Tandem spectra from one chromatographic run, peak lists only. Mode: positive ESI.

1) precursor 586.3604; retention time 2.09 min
```
(134.0971,33.3)
(135.1027,6.0)
(136.1099,87.6)
(147.1173,9.4)
(157.1013,11.9)
(159.1154,7.7)
(161.1399,5.7)
(253.1925,24.2)
(254.1913,5.0)
(271.2041,6.5)
(388.2994,6.3)
(389.2999,8.9)
(406.3090,10.7)
(558.0120,32.3)
(568.3627,100.0)
(569.3692,34.9)
(570.3767,8.9)
(571.3829,4.9)
```

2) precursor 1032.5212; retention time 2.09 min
```
(115.0353,1.3)
(127.0378,1.0)
(145.0489,2.8)
(163.0598,2.0)
(177.0538,0.9)
(255.2080,5.3)
(256.2173,1.3)
(273.2198,1.9)
(325.1112,1.4)
(396.3232,3.1)
(397.3214,1.4)
(414.3342,5.8)
(415.3376,0.9)
(435.2731,0.9)
(1028.4910,1.3)
(1029.5242,2.0)
(1030.4948,1.7)
(1032.5366,100.0)
```

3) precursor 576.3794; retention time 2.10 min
```
(127.0388,4.8)
(142.1205,13.4)
(145.0497,3.9)
(145.0982,4.1)
(147.1175,9.4)
(159.1146,5.9)
(161.1315,27.2)
(173.1318,7.1)
(213.1628,4.2)
(255.2107,100.0)
(256.2139,21.2)
(273.2212,6.9)
(339.2121,7.5)
(396.3290,22.8)
(397.3221,8.0)
(414.3406,10.7)
(435.2737,14.2)
(560.3889,3.9)
```

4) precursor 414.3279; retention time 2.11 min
```
(97.9930,20.4)
(142.1213,21.1)
(147.0861,23.5)
(147.1183,21.4)
(149.1355,20.1)
(161.1309,67.9)
(163.1175,29.2)
(168.1418,23.5)
(185.1330,20.9)
(221.0277,23.5)
(255.2088,61.1)
(273.2225,100.0)
(274.2241,46.7)
(343.2191,21.7)
```

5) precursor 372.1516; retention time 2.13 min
```
(100.9715,1.3)
(133.0735,2.2)
(148.0494,53.9)
(148.0865,18.5)
(149.0535,2.7)
(176.0811,100.0)
(177.0825,10.2)
(209.0841,2.1)
(229.9237,1.1)
(237.1151,3.4)
(247.9283,1.4)
(271.9344,1.5)
(287.9610,1.4)
(289.9852,1.1)
(355.9583,2.0)
```

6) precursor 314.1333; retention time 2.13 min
```
(78.0398,5.5)
(91.0540,4.1)
(103.0532,8.5)
(117.0325,21.9)
(119.0495,3.4)
(121.0634,58.0)
(134.0329,3.5)
(145.0280,100.0)
(146.0308,13.6)
(149.0599,15.3)
(150.0610,4.7)
(163.0366,4.8)
(177.0539,85.1)
(178.0566,9.6)
```

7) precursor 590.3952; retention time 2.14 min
```
(97.0608,7.0)
(134.0964,22.7)
(136.1115,31.7)
(140.1061,41.3)
(147.1145,9.3)
(161.1317,16.9)
(253.1882,8.3)
(255.2109,97.2)
(256.2087,8.7)
(273.2235,14.1)
(435.2747,21.5)
(570.3772,100.0)
(571.3833,32.7)
(572.3830,16.1)
(573.3965,7.4)
(574.3734,28.4)
(588.3909,83.1)
(590.4040,56.2)
```

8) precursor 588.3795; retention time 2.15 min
```
(134.0948,22.4)
(136.1106,52.3)
(137.1143,7.3)
(140.1059,10.8)
(145.1000,5.0)
(149.1354,4.4)
(159.1161,5.3)
(161.1317,12.9)
(253.1949,10.0)
(255.2098,47.7)
(256.2141,4.3)
(408.3369,4.5)
(435.2747,7.6)
(558.0199,7.0)
(570.2949,4.6)
(570.3788,100.0)
(571.3838,34.9)
(572.3858,11.3)
```

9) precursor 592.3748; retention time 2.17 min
```
(140.1049,42.8)
(141.1055,5.7)
(145.1016,7.2)
(159.1162,8.8)
(161.1337,23.0)
(253.1998,8.6)
(255.2099,100.0)
(256.2154,15.0)
(269.2234,5.3)
(273.2231,11.6)
(274.2274,7.3)
(435.2757,22.8)
(436.2740,9.7)
(571.3817,7.9)
(572.3827,7.0)
(574.3740,27.2)
(575.3792,12.0)
(589.4015,5.4)
```

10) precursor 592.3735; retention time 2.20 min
```
(127.0360,7.4)
(140.1048,68.6)
(141.1109,6.7)
(147.1177,14.0)
(159.1089,10.0)
(161.1306,39.0)
(173.1305,8.1)
(253.1932,22.3)
(255.2104,100.0)
(256.2113,30.0)
(273.2178,11.6)
(274.2227,6.7)
(306.1100,9.4)
(435.2729,45.8)
(436.2719,9.9)
(574.3745,49.7)
(575.3768,21.5)
(576.3876,15.0)
```

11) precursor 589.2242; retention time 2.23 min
```
(140.1050,23.9)
(147.0416,5.5)
(147.1138,8.9)
(161.1313,15.0)
(176.1387,4.8)
(189.1580,4.6)
(253.1940,7.8)
(255.2087,52.6)
(273.2192,5.3)
(305.1318,3.2)
(306.1101,100.0)
(307.1128,22.3)
(309.1608,3.5)
(410.3007,3.7)
(435.2725,12.1)
(558.0206,3.9)
(574.3808,17.7)
(578.4064,3.2)
```

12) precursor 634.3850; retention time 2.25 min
```
(145.1000,4.5)
(149.0946,9.2)
(157.1009,4.2)
(163.1102,4.6)
(253.1947,42.3)
(254.1971,6.9)
(271.2034,16.9)
(272.2083,4.6)
(433.2570,19.2)
(434.2584,4.0)
(545.3455,23.4)
(546.3577,5.4)
(556.3701,6.0)
(574.3716,100.0)
(575.3783,35.1)
(576.3787,7.1)
(616.3846,9.4)
(634.3917,35.1)
```

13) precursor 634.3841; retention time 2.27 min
```
(131.0850,5.1)
(147.1159,3.6)
(149.0956,14.8)
(157.1010,9.9)
(159.1152,3.4)
(163.1112,5.8)
(253.1947,48.6)
(254.1983,10.7)
(271.2049,17.5)
(433.2576,12.3)
(434.2609,3.5)
(545.3454,18.9)
(546.3512,7.5)
(556.3636,7.5)
(574.3729,100.0)
(575.3774,37.0)
(576.3798,6.8)
(616.3840,10.4)
```

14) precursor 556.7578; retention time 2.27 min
```
(131.0846,8.2)
(145.0481,8.9)
(149.0950,23.3)
(157.1007,15.5)
(163.1099,11.4)
(253.1938,29.2)
(412.3187,14.3)
(456.1985,42.7)
(456.6987,24.0)
(472.3407,8.5)
(479.1408,9.6)
(512.2397,8.2)
(517.7496,13.2)
(518.2465,12.7)
(526.7556,100.0)
(527.2571,59.8)
(527.7573,21.5)
(556.7630,12.9)
```

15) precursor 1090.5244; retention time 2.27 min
```
(133.0490,3.6)
(145.0493,8.1)
(149.0941,5.3)
(163.0593,6.6)
(253.1949,17.1)
(254.1980,3.2)
(271.2073,6.7)
(325.1094,4.3)
(365.2844,4.4)
(383.2937,3.5)
(394.3102,4.1)
(412.3200,6.8)
(472.3382,3.2)
(1030.5215,100.0)
(1031.5264,52.8)
(1032.5248,18.4)
(1033.5260,4.0)
(1072.5343,3.7)
```

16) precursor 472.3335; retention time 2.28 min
```
(131.0835,10.5)
(147.1162,11.7)
(149.0960,20.9)
(157.1006,15.9)
(159.1142,13.7)
(162.1245,10.2)
(163.1121,14.7)
(253.1948,63.2)
(254.1979,16.9)
(271.2055,84.5)
(272.2063,27.5)
(383.2934,28.0)
(384.2951,9.7)
(394.3108,26.5)
(412.3214,100.0)
(413.3211,27.1)
(414.3277,12.1)
(454.3358,14.3)
```

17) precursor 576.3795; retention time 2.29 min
```
(109.0995,6.4)
(114.0901,12.7)
(124.1108,6.5)
(126.1258,10.1)
(133.0997,7.2)
(145.0999,5.9)
(147.1158,13.3)
(157.1004,28.6)
(159.1157,10.3)
(171.1160,6.4)
(253.1944,100.0)
(254.1982,19.9)
(271.2047,20.5)
(396.3265,5.8)
(433.2585,5.7)
(558.3784,88.5)
(559.3813,32.4)
(560.3832,6.0)
```

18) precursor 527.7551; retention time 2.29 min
```
(126.1259,9.9)
(127.0375,9.7)
(145.0486,15.7)
(147.1159,12.4)
(157.1006,24.7)
(159.1160,10.2)
(253.1951,36.2)
(254.1975,8.3)
(414.3352,58.3)
(415.3389,19.4)
(456.1978,44.3)
(456.6987,22.9)
(461.7429,17.9)
(462.2437,10.2)
(479.1370,15.3)
(518.7579,100.0)
(519.2581,61.6)
(519.7581,24.3)
```

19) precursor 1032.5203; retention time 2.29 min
```
(115.0382,6.0)
(127.0380,4.7)
(145.0484,17.8)
(163.0592,17.0)
(253.1941,23.1)
(259.0816,5.1)
(271.2055,10.9)
(295.1022,8.2)
(325.1128,7.8)
(396.3255,52.8)
(397.3283,14.6)
(414.3358,100.0)
(415.3395,28.9)
(576.3881,39.3)
(577.3941,14.0)
(870.4852,6.2)
(900.4954,8.5)
(1014.5262,5.8)
```

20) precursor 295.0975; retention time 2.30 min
```
(79.0530,3.7)
(83.0069,2.9)
(85.0280,41.6)
(87.0423,4.9)
(97.0270,100.0)
(99.0439,6.0)
(101.0253,3.5)
(106.0715,2.9)
(109.0289,25.0)
(115.0372,57.2)
(127.0363,14.3)
(133.0502,3.4)
(145.0457,4.2)
(147.0456,3.1)
(177.0082,2.7)
(210.0367,4.3)
(213.8986,2.8)
(245.1062,4.1)
```

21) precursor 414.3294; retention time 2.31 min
```
(109.0991,11.0)
(114.0903,10.9)
(121.1003,13.1)
(124.1107,11.1)
(126.1255,10.7)
(133.1008,14.6)
(145.0997,17.4)
(147.1156,20.8)
(157.1004,34.5)
(159.1163,22.7)
(175.1107,18.3)
(197.1320,9.3)
(253.1945,100.0)
(254.1982,21.7)
(271.2054,76.9)
(272.2097,14.4)
(396.3256,90.9)
(397.3284,26.2)
```

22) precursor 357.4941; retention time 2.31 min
```
(105.0686,14.1)
(133.1006,14.9)
(145.0997,16.8)
(147.1159,17.8)
(158.9959,14.6)
(159.1153,13.8)
(170.9971,17.4)
(173.1317,13.9)
(177.0080,21.8)
(189.0060,13.9)
(201.0054,35.4)
(219.0178,61.4)
(237.0271,100.0)
(253.1941,23.2)
(261.0249,22.3)
(279.0395,34.5)
(297.0294,14.2)
(345.0505,20.0)
```

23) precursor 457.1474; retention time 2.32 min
```
(85.0267,26.3)
(97.0269,47.3)
(98.0295,6.1)
(103.0372,5.5)
(109.0268,15.4)
(115.0374,56.0)
(127.0375,51.9)
(128.0413,6.2)
(133.0479,14.9)
(145.0484,100.0)
(146.0552,7.2)
(163.0592,14.3)
(193.0449,5.3)
(223.0586,9.8)
(229.0713,5.3)
(241.0699,13.6)
(259.0819,5.3)
(295.1031,8.2)
```

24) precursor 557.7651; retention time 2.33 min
```
(131.0847,4.8)
(149.0947,12.0)
(161.1316,11.3)
(163.1111,5.3)
(255.2103,7.6)
(414.3357,6.4)
(457.2058,59.2)
(457.7077,27.5)
(458.2098,9.1)
(513.2491,5.6)
(518.7592,10.2)
(519.2542,13.2)
(519.7557,5.8)
(527.7636,100.0)
(528.2651,53.1)
(528.7668,20.8)
(529.2688,5.3)
(548.7703,4.6)
```

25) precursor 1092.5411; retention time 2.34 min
```
(115.0376,2.5)
(145.0484,6.2)
(149.0946,4.0)
(163.0591,6.7)
(255.2100,7.3)
(273.2213,7.1)
(295.1020,3.1)
(325.1129,3.6)
(385.3108,3.0)
(414.3354,2.6)
(435.2733,2.0)
(576.3898,1.7)
(1003.5127,2.9)
(1032.5378,100.0)
(1033.5416,51.2)
(1034.5455,17.1)
(1035.5463,3.4)
(1074.5514,3.3)
```

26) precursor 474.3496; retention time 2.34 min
```
(131.0839,6.0)
(147.1156,5.4)
(149.0952,17.3)
(161.1316,27.1)
(162.1320,7.4)
(163.1106,12.1)
(255.2103,29.7)
(256.2144,5.4)
(273.2209,100.0)
(274.2242,19.5)
(385.3093,27.2)
(386.3133,7.7)
(396.3251,14.6)
(397.3238,5.5)
(414.3358,94.6)
(415.3391,27.9)
(416.3434,3.9)
(456.3484,11.1)
```

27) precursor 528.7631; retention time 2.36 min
```
(115.0372,9.8)
(126.1260,11.1)
(127.0372,10.7)
(145.0487,15.7)
(147.1159,11.6)
(161.1315,42.6)
(255.2106,35.6)
(358.1728,16.6)
(416.3524,76.8)
(417.3553,22.3)
(457.2061,91.6)
(457.7081,39.6)
(458.2101,13.1)
(462.7506,17.5)
(479.1372,13.3)
(519.7668,100.0)
(520.2661,62.7)
(520.7672,25.5)
```

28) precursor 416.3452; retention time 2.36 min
```
(114.0899,8.3)
(124.1111,6.4)
(126.1269,9.6)
(135.1163,5.7)
(145.0998,6.8)
(147.1161,16.5)
(159.1159,11.3)
(161.1317,99.7)
(162.1349,12.9)
(163.1110,4.8)
(173.1324,7.6)
(199.1481,4.5)
(255.2102,73.4)
(256.2140,14.6)
(273.2210,100.0)
(274.2242,18.7)
(398.3411,88.3)
(399.3437,25.9)
```

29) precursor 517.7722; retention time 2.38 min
```
(85.0267,3.2)
(97.0270,6.5)
(114.0900,2.2)
(115.0382,5.6)
(127.0377,6.2)
(145.0487,9.7)
(147.1154,3.0)
(161.1319,8.7)
(163.0595,3.8)
(255.2106,16.4)
(256.2132,3.4)
(273.2204,7.8)
(398.3411,3.9)
(399.3442,2.0)
(416.3519,100.0)
(417.3552,28.3)
(418.3576,4.9)
(435.2723,2.6)
```

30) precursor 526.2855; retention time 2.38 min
```
(97.0272,11.8)
(115.0373,12.4)
(126.1266,11.6)
(127.0378,12.7)
(145.0488,22.4)
(147.1160,9.9)
(161.1317,42.5)
(255.2104,37.2)
(358.1716,19.2)
(416.3515,98.5)
(417.3548,30.4)
(457.2057,88.2)
(457.7078,34.4)
(462.7516,18.3)
(479.1369,12.8)
(519.7662,100.0)
(520.2666,60.5)
(520.7652,15.8)
```

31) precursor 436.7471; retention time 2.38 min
```
(85.0267,1.7)
(91.0370,1.7)
(97.0260,2.5)
(115.0372,1.5)
(126.1261,1.4)
(127.0385,2.4)
(145.0484,2.5)
(147.1169,2.9)
(161.1316,10.4)
(255.2107,12.9)
(256.2135,2.6)
(273.2210,9.6)
(274.2210,1.6)
(398.3439,6.8)
(399.3391,2.5)
(416.3518,100.0)
(417.3556,27.6)
(418.3585,5.1)
```

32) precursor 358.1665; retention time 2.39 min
```
(97.0279,18.3)
(98.9749,23.0)
(147.1150,39.2)
(158.9958,33.8)
(159.1166,18.2)
(161.1312,94.6)
(162.1349,18.7)
(170.9953,16.2)
(173.1326,30.0)
(177.0058,22.4)
(189.0069,20.0)
(201.0065,64.1)
(219.0179,82.3)
(237.0270,100.0)
(255.2093,50.6)
(261.0289,36.5)
(273.2217,18.5)
(279.0378,31.7)
```

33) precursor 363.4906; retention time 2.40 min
```
(158.9738,20.6)
(161.1328,40.2)
(162.1344,14.6)
(173.1311,19.1)
(174.9687,22.4)
(186.9680,25.7)
(198.9701,18.1)
(210.9661,15.7)
(216.9795,34.3)
(232.9967,18.4)
(234.9902,100.0)
(235.9928,18.0)
(255.2109,41.5)
(256.2169,16.9)
(273.2199,16.5)
(277.0013,73.7)
(289.0022,14.4)
(313.0018,16.6)
```

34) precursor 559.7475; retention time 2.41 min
```
(149.0953,39.8)
(161.1314,53.6)
(237.0277,31.4)
(255.2095,34.5)
(317.6846,28.9)
(326.6913,27.1)
(345.0490,23.9)
(363.0583,33.3)
(389.7036,30.3)
(416.3528,78.6)
(457.2068,83.5)
(457.7082,40.9)
(470.7333,26.5)
(519.2512,19.2)
(527.7640,100.0)
(528.2665,65.6)
(528.7689,50.5)
(536.7573,37.0)
```

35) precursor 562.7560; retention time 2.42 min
```
(161.1308,18.0)
(201.0071,21.3)
(219.0200,32.3)
(237.0274,35.3)
(255.2117,37.7)
(261.0245,15.8)
(279.0395,22.7)
(317.6866,19.1)
(345.0479,15.4)
(363.0567,34.5)
(381.0634,20.4)
(416.3508,100.0)
(417.3529,35.4)
(458.3634,20.2)
(470.7354,17.2)
(528.7715,21.4)
(529.2821,15.3)
(537.2429,16.3)
```

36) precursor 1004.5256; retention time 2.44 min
```
(115.0371,12.6)
(133.0477,11.3)
(223.0619,13.3)
(255.2095,37.4)
(259.0786,13.4)
(273.2216,36.4)
(274.2234,15.9)
(295.1031,22.4)
(398.3386,27.5)
(399.3384,10.8)
(416.3509,100.0)
(417.3550,32.2)
(435.2748,28.6)
(578.4031,31.1)
(579.4037,13.6)
(872.4922,9.7)
(986.5344,22.3)
(1002.5214,14.2)
```

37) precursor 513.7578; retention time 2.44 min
```
(97.0224,21.6)
(107.0840,20.6)
(124.1123,17.1)
(126.1276,13.3)
(133.0485,20.2)
(147.1177,15.0)
(159.1172,14.7)
(161.1308,100.0)
(255.2120,75.8)
(256.2094,16.0)
(273.2246,14.5)
(416.3506,98.6)
(417.3577,17.2)
(442.2038,26.1)
(442.7032,18.7)
(449.1280,14.8)
(504.7559,18.2)
(505.2637,21.2)
```

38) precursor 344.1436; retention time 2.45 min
```
(89.0390,3.0)
(117.0325,22.3)
(119.0466,7.1)
(123.0417,2.3)
(136.0568,2.6)
(145.0277,100.0)
(146.0304,5.6)
(149.0581,13.6)
(151.0757,18.9)
(152.0769,3.1)
(163.0776,3.0)
(177.0540,75.4)
(178.0573,15.1)
(237.0386,2.8)
(291.2017,2.3)
```

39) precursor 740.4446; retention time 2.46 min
```
(97.0276,5.9)
(114.0895,19.8)
(126.1253,8.1)
(127.0383,10.9)
(145.0493,21.4)
(147.1167,9.5)
(159.1169,6.6)
(161.1305,22.6)
(163.0590,12.1)
(255.2104,100.0)
(256.2147,13.5)
(273.2219,17.9)
(398.3359,7.0)
(416.3513,11.0)
(597.3303,6.9)
(722.4474,58.0)
(723.4483,22.3)
(724.4539,6.0)
```

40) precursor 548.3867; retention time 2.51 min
```
(114.0904,3.1)
(115.0351,2.0)
(121.0978,1.6)
(124.1085,1.7)
(126.1293,1.7)
(145.1039,1.6)
(147.1152,3.6)
(159.1167,1.7)
(161.1347,5.3)
(163.1106,2.4)
(255.2085,19.0)
(256.2161,5.7)
(405.2676,3.5)
(406.2684,1.6)
(416.3549,3.9)
(530.3805,11.6)
(531.3828,4.7)
(548.3936,100.0)
```

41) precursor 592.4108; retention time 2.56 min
```
(140.1431,9.1)
(145.0969,10.0)
(159.1163,9.3)
(161.1323,34.4)
(162.1354,9.0)
(255.2118,61.6)
(256.2119,13.4)
(273.2225,11.2)
(339.2201,9.8)
(343.1638,87.0)
(344.1658,33.9)
(345.1775,23.5)
(435.2741,8.5)
(470.2672,26.3)
(574.4095,100.0)
(575.4130,25.0)
(576.4033,11.6)
(590.4012,11.3)
```

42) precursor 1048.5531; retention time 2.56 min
```
(108.0716,1.6)
(259.0948,1.9)
(273.2191,2.3)
(293.9413,1.8)
(301.2137,1.6)
(412.3552,1.7)
(413.3074,1.8)
(416.3430,1.8)
(430.3702,8.0)
(1030.5562,2.0)
(1048.5686,100.0)
```

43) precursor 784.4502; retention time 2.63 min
```
(121.0650,3.8)
(147.1161,3.7)
(175.0371,5.7)
(207.0637,50.4)
(208.0653,8.3)
(255.2079,23.3)
(325.1116,29.5)
(351.0849,13.1)
(369.1190,13.1)
(370.1211,7.0)
(416.3507,3.9)
(462.1911,17.7)
(625.2476,5.4)
(641.3320,8.7)
(642.3244,3.3)
(766.4557,5.6)
(767.4470,3.2)
(784.4588,100.0)
```

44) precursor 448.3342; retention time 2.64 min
```
(124.1090,4.7)
(145.1013,5.3)
(147.1190,4.0)
(159.1169,3.5)
(161.1311,7.8)
(173.1309,10.4)
(186.1380,3.9)
(191.1048,3.8)
(227.1787,7.3)
(231.1346,5.5)
(269.1903,7.3)
(275.2001,3.4)
(287.2008,21.7)
(288.2051,5.6)
(305.2099,8.7)
(430.3285,31.4)
(431.3327,5.8)
(448.3406,100.0)
```

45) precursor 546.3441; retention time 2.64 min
```
(110.0691,24.2)
(156.0760,100.0)
(157.0802,10.6)
(227.1763,3.9)
(229.1609,2.7)
(319.2458,5.5)
(337.2517,14.2)
(338.2545,5.9)
(339.2548,2.1)
(446.3186,5.6)
(474.3166,3.4)
(492.3224,33.6)
(493.3253,15.8)
(494.3246,4.1)
(510.3319,41.1)
(511.3339,14.6)
(528.3453,27.7)
(529.3412,8.6)
```

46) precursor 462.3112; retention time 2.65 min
```
(126.1245,24.0)
(138.0657,10.3)
(145.1019,11.4)
(171.1133,11.3)
(173.1302,18.3)
(207.1348,12.1)
(211.1461,18.7)
(217.1238,10.8)
(237.1644,23.5)
(255.1759,23.5)
(273.1864,100.0)
(274.1891,16.5)
(283.1723,16.7)
(301.1793,81.8)
(302.1860,27.6)
(319.1986,19.9)
(444.3141,74.0)
(445.3175,21.8)
```

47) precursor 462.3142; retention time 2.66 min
```
(109.0989,4.7)
(114.0933,8.0)
(124.1125,8.5)
(126.1290,4.8)
(145.0904,4.9)
(211.1513,5.3)
(237.1629,4.7)
(255.1206,5.2)
(255.1763,7.2)
(273.1837,35.0)
(283.1731,7.5)
(287.0898,4.7)
(301.1810,32.4)
(302.1616,4.8)
(319.1989,7.3)
(444.3100,30.0)
(445.3119,10.9)
(462.3210,100.0)
```

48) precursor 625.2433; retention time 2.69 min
```
(201.0533,4.0)
(297.1117,1.8)
(323.0913,2.8)
(331.9531,3.0)
(393.9702,4.6)
(413.9752,2.5)
(415.9715,2.7)
(455.9860,4.0)
(460.1746,3.2)
(475.9932,4.2)
(477.9891,6.6)
(478.9900,1.7)
(540.0062,16.3)
(541.0105,4.8)
(558.0167,6.0)
(559.0207,1.7)
(622.0289,100.0)
(623.0322,35.5)
```

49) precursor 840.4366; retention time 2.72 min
```
(203.1059,93.2)
(289.0955,88.7)
(505.1148,100.0)
(728.5984,96.6)
```

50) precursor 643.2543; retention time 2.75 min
```
(121.0632,36.6)
(133.0275,33.7)
(147.0437,12.1)
(149.0608,26.8)
(164.0681,18.3)
(165.0551,9.9)
(175.0380,38.1)
(177.0551,100.0)
(201.0538,69.1)
(293.0776,10.4)
(312.1256,16.5)
(325.1066,77.1)
(326.1037,16.0)
(462.1930,63.4)
(463.1963,24.2)
(582.0204,15.7)
(602.0176,51.3)
(622.0214,18.3)
```

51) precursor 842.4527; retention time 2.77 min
```
(182.0741,88.9)
(199.0635,100.0)
```

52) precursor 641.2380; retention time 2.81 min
```
(177.0550,4.3)
(201.0532,13.2)
(265.0852,9.1)
(270.1133,5.3)
(293.0821,19.6)
(297.1129,4.3)
(307.0974,37.5)
(308.1009,7.1)
(323.0909,9.7)
(325.1073,100.0)
(326.1106,19.8)
(351.0849,58.2)
(352.0916,12.5)
(380.1097,6.9)
(460.1775,4.4)
(462.1941,10.8)
(486.1552,4.5)
(602.0255,9.3)
```

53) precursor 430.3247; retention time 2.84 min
```
(126.1263,8.0)
(145.0987,6.9)
(147.1134,7.8)
(148.1155,6.6)
(149.0954,5.6)
(159.1140,8.3)
(161.1289,11.3)
(211.1533,5.3)
(251.1866,6.0)
(255.2097,18.5)
(269.1867,46.0)
(270.1927,16.7)
(273.2213,35.0)
(412.3214,35.5)
(413.3157,10.1)
(414.3345,27.3)
(415.3369,8.7)
(430.3306,100.0)
```

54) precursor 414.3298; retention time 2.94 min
```
(112.0742,56.8)
(133.1007,34.5)
(135.0816,38.3)
(140.1056,70.5)
(147.1131,41.3)
(160.1189,39.4)
(163.0987,39.4)
(179.0283,36.4)
(181.0882,35.6)
(205.0065,34.5)
(209.0721,45.9)
(255.2072,100.0)
(273.2203,64.8)
(313.1958,42.0)
(339.2226,64.8)
(367.1621,34.5)
(367.1995,34.8)
(396.3305,65.9)
```

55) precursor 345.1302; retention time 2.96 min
```
(165.0697,24.2)
(166.0766,61.6)
(167.0805,8.7)
(193.0750,6.8)
(201.0457,100.0)
(202.0499,17.6)
(203.0434,25.8)
```

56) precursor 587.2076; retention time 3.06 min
```
(101.9925,6.0)
(177.0593,6.1)
(197.0757,5.8)
(201.1657,5.7)
(265.1169,6.0)
(299.1342,7.3)
(379.1870,5.8)
(413.9772,7.3)
(436.1124,6.5)
(455.9880,14.2)
(464.1444,8.2)
(465.2118,5.2)
(558.0173,31.0)
(587.2139,100.0)
```

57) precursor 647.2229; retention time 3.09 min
```
(109.0608,67.8)
(141.0636,65.2)
(198.1309,65.2)
(201.0560,92.4)
(255.2150,68.6)
(331.0254,65.2)
(499.0262,100.0)
(578.3936,68.6)
```

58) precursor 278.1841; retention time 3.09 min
```
(91.0521,16.2)
(105.0680,28.3)
(117.0688,36.2)
(129.0682,13.4)
(155.0842,26.0)
(178.0771,31.7)
(179.0845,33.7)
(191.0847,100.0)
(192.0898,27.7)
(193.0992,16.9)
(203.0849,35.3)
(204.0922,32.3)
(205.0999,52.7)
(217.0998,12.2)
(218.1081,69.4)
(219.1124,12.7)
(233.1320,56.9)
(234.1356,11.9)
```

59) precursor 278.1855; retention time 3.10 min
```
(91.0526,20.6)
(105.0687,34.3)
(115.0529,12.8)
(117.0683,41.3)
(129.0685,15.7)
(155.0846,28.8)
(178.0763,27.9)
(179.0843,33.3)
(191.0848,100.0)
(192.0905,28.7)
(193.0990,14.4)
(203.0851,36.4)
(204.0926,33.8)
(205.1002,56.1)
(217.1008,12.4)
(218.1085,70.3)
(233.1324,54.8)
(234.1355,11.3)
```

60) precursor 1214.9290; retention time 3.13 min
```
(84.0445,9.1)
(126.0539,7.2)
(129.0982,6.5)
(138.0535,10.6)
(144.0645,7.9)
(161.0895,8.5)
(167.0326,9.1)
(172.0614,7.3)
(186.0770,22.5)
(187.0761,6.7)
(197.0416,14.1)
(204.0860,33.7)
(217.0812,15.8)
(256.0743,6.9)
(274.0918,100.0)
(275.0955,14.4)
(288.1224,10.6)
(292.1044,24.4)
```

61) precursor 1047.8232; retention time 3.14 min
```
(126.0525,21.3)
(138.0515,25.4)
(144.0637,14.7)
(159.0907,12.4)
(167.0341,19.7)
(171.0728,9.4)
(186.0734,46.2)
(189.0878,32.2)
(197.0408,14.3)
(204.0863,78.5)
(217.0828,53.6)
(270.1104,11.0)
(274.0943,100.0)
(275.0997,21.0)
(288.1180,17.5)
(292.1047,27.6)
(316.1100,10.1)
(938.5104,9.5)
```

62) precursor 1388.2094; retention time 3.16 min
```
(138.0525,14.2)
(144.0645,16.2)
(168.0660,14.2)
(173.1286,9.2)
(186.0727,39.2)
(197.0449,11.6)
(204.0852,53.4)
(214.0706,12.3)
(256.0787,23.3)
(274.0899,100.0)
(275.0930,26.8)
(288.1194,10.8)
(292.1025,53.0)
(366.1374,14.2)
(495.1790,9.7)
(513.8746,11.5)
(532.1959,9.2)
(1097.5685,8.4)
```

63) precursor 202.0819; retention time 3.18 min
```
(91.0512,1.8)
(103.0529,22.7)
(114.9557,2.7)
(115.0541,24.7)
(116.0620,6.1)
(117.0682,69.8)
(118.0456,2.7)
(118.0736,3.6)
(126.0467,2.9)
(127.0530,35.8)
(128.0542,2.8)
(131.0533,3.9)
(143.0496,1.9)
(144.0620,3.3)
(145.0633,90.0)
(146.0676,14.7)
(155.0592,100.0)
(156.0644,10.5)
```

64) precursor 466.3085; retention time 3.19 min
```
(159.1175,39.1)
(171.1164,18.4)
(183.1156,15.9)
(185.1320,25.1)
(197.1304,20.2)
(199.1472,28.9)
(209.1310,39.8)
(211.1471,24.1)
(213.1632,27.9)
(227.1393,31.4)
(227.1773,19.1)
(243.1700,16.5)
(295.2404,22.9)
(319.2384,69.2)
(337.2502,100.0)
(338.2585,26.0)
(412.2826,71.5)
(413.2832,22.7)
```

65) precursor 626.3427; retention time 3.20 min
```
(158.0775,2.6)
(215.1773,2.7)
(321.2554,2.9)
(331.9540,3.5)
(339.2640,5.3)
(393.9648,2.8)
(394.9688,2.8)
(414.2967,16.6)
(415.3024,4.5)
(477.9869,3.7)
(478.9889,4.0)
(539.9967,2.8)
(541.0052,12.7)
(542.0093,4.3)
(559.0168,4.5)
(622.0289,6.1)
(623.0294,100.0)
(624.0306,33.6)
```

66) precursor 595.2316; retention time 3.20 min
```
(97.0656,5.2)
(121.0619,7.2)
(147.0023,4.2)
(147.0438,21.7)
(161.0584,6.5)
(235.0679,6.2)
(263.0652,7.2)
(267.1004,13.2)
(277.0847,21.1)
(278.0512,6.9)
(278.0911,7.6)
(285.0854,4.1)
(293.0813,10.8)
(295.0968,100.0)
(296.0994,18.3)
(321.0732,25.1)
(322.0785,13.5)
(432.1819,13.6)
```

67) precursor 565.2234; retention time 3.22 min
```
(121.0614,13.2)
(138.0881,2.4)
(147.0418,10.2)
(164.0685,5.8)
(171.0434,12.1)
(219.0799,9.1)
(237.0890,10.6)
(247.0743,27.9)
(248.0752,5.9)
(263.0678,21.2)
(264.0718,4.5)
(265.0840,100.0)
(266.0883,13.2)
(291.0634,39.9)
(292.0686,4.1)
(402.1667,8.5)
(403.1747,2.8)
(428.1540,3.1)
```

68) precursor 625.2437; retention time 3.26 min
```
(201.0541,3.1)
(293.0808,5.5)
(307.0949,8.6)
(325.1070,21.2)
(326.1107,4.4)
(351.0868,11.9)
(393.9716,4.3)
(413.9763,3.2)
(415.9728,2.8)
(455.9872,3.4)
(462.1928,2.8)
(475.9951,4.5)
(477.9902,6.8)
(540.0067,15.6)
(541.0090,5.4)
(558.0172,5.4)
(622.0289,100.0)
(623.0317,33.7)
```

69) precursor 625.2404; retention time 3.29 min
```
(289.9428,1.6)
(308.0674,3.9)
(325.1066,3.1)
(331.9539,2.9)
(351.0858,8.7)
(351.9593,2.1)
(393.9707,4.5)
(413.9770,3.1)
(415.9721,2.7)
(455.9883,4.1)
(475.9944,4.0)
(477.9914,6.8)
(488.1696,1.7)
(540.0052,18.7)
(541.0084,4.9)
(558.0150,6.0)
(622.0289,100.0)
(623.0317,34.6)
```

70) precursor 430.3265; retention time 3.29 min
```
(91.0538,1.9)
(109.0598,2.4)
(114.0887,2.6)
(121.0984,2.2)
(124.1138,2.0)
(126.1279,2.9)
(140.1096,1.7)
(145.1007,2.0)
(147.1198,2.0)
(161.1347,4.9)
(255.2086,4.3)
(256.2138,2.2)
(271.2050,2.4)
(287.1990,19.2)
(288.2015,8.1)
(412.3204,15.7)
(413.3194,7.5)
(430.3305,100.0)
```

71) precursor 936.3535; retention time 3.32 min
```
(121.0634,18.8)
(136.0751,7.3)
(349.1086,11.1)
(375.0851,7.3)
(471.1485,27.8)
(489.1689,7.6)
(497.1201,9.6)
(512.1750,20.6)
(538.1494,28.8)
(634.2081,40.9)
(635.2138,20.3)
(662.1973,9.4)
(675.2408,16.6)
(771.2996,66.6)
(772.2980,31.2)
(799.2876,100.0)
(800.2889,45.4)
(801.2786,14.2)
```

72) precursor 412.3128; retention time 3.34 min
```
(114.0891,27.3)
(131.0843,16.0)
(133.0996,24.6)
(145.1020,19.6)
(147.1149,33.1)
(157.0986,47.4)
(159.1191,22.4)
(175.1103,18.0)
(187.1124,19.3)
(253.1945,100.0)
(254.2009,15.7)
(269.1919,46.0)
(270.1907,16.0)
(271.2054,70.8)
(394.3096,37.8)
(395.3120,25.1)
(396.3265,92.8)
(397.3233,24.0)
```

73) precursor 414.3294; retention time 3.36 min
```
(109.0998,9.1)
(121.1005,9.7)
(124.1111,8.2)
(126.1258,15.2)
(133.0997,10.6)
(145.1004,13.9)
(147.1157,19.1)
(157.1004,38.3)
(159.1161,20.7)
(171.1156,10.2)
(175.1105,21.1)
(211.1484,7.9)
(253.1949,100.0)
(254.1978,20.7)
(271.2044,63.4)
(272.2081,11.2)
(396.3260,87.0)
(397.3281,24.5)
```

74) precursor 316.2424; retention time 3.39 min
```
(84.0779,4.9)
(85.0262,100.0)
(86.0310,7.9)
(94.0701,5.0)
(144.0997,26.8)
(145.1054,5.2)
(155.1400,13.5)
(209.1458,4.6)
(255.1350,4.3)
(257.1732,19.3)
```

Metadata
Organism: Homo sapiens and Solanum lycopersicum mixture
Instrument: maXis
Serum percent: 50
Extract: 70/30 methanol/water, SPE Oasis HLB
Material: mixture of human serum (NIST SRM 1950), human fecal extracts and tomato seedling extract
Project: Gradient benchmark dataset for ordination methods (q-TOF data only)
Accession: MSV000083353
